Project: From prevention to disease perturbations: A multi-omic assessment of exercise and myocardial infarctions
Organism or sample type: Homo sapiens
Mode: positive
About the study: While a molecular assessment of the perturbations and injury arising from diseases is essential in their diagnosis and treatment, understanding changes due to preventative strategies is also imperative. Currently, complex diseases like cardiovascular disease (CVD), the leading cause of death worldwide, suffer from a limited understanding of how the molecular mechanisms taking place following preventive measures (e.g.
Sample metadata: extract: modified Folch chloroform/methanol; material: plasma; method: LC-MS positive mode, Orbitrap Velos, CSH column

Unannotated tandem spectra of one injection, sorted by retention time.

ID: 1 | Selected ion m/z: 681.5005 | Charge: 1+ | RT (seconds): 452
#Peak m/z	abundance
623.3787	100.0
672.9173	24.7
352.2908	20.2
292.2072	20.1
310.0917	13.8
283.2870	13.1
663.7632	11.7
629.7283	11.6
664.7046	11.3
605.5411	9.8

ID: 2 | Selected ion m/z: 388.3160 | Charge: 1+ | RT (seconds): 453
#Peak m/z	abundance
371.2917	100.0
269.2363	43.2
332.0492	17.0
274.3063	16.0
129.0845	16.0
303.1926	12.4
95.0649	10.2
331.2391	10.0
190.0707	9.1
230.1421	5.4

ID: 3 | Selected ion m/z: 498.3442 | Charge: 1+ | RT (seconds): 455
#Peak m/z	abundance
479.3546	100.0
480.3230	44.5
184.0685	29.2
185.0537	10.8
104.1000	9.1
478.7141	5.1
105.1032	2.8
186.0551	2.5

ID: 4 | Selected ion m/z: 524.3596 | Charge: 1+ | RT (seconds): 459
#Peak m/z	abundance
505.3840	100.0
184.1000	25.4
506.2318	19.0
185.0755	7.5

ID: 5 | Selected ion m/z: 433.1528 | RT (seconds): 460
#Peak m/z	abundance
416.3236	100.0
171.1483	45.0
398.3310	30.7
154.0852	19.0
399.3054	7.5
377.0807	5.2
381.3083	4.8
290.2325	3.0
417.0039	2.9
320.9491	2.5

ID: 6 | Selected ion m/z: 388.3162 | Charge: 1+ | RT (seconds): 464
#Peak m/z	abundance
371.2263	100.0
269.2919	40.5
285.2935	34.2
370.2536	23.5
332.1150	19.0
284.2895	10.1
283.3032	8.7
328.2041	5.1
328.8540	3.9
290.2538	3.9

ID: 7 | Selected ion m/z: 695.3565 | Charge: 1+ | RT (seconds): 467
#Peak m/z	abundance
686.9139	100.0
637.4213	47.6
524.5029	43.4
658.2870	42.7
660.3782	41.6
321.3153	39.6
439.4370	36.4
587.5049	31.7
434.6797	31.2
677.4417	27.7

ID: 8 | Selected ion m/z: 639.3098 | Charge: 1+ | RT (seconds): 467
#Peak m/z	abundance
583.2482	100.0
582.2454	34.7
527.1860	31.4
526.1836	18.2
639.3115	15.7
394.0897	8.9
395.0913	7.3
393.0862	5.7
337.0236	3.8
338.0272	3.6

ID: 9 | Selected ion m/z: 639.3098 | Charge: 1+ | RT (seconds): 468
#Peak m/z	abundance
582.3342	100.0
583.2299	53.8
581.3674	12.7
526.1743	2.6

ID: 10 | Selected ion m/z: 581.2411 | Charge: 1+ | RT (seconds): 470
#Peak m/z	abundance
581.2441	100.0
525.1816	88.4
393.0874	52.5
337.0245	37.7
526.1850	23.7
469.1191	21.3
394.0905	8.1
239.0475	6.9
147.1173	6.5
470.1223	4.8

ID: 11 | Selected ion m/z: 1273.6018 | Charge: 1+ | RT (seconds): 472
#Peak m/z	abundance
581.2421	100.0
525.1783	30.2
637.3075	19.8
393.0838	7.9
469.1089	6.3
1025.9663	4.9
556.9589	4.7
620.1431	4.5
337.0223	4.3
692.1917	3.9

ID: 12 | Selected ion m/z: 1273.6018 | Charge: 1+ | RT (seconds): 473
#Peak m/z	abundance
637.2433	100.0
581.1727	39.4
525.0966	13.1
469.0988	2.4
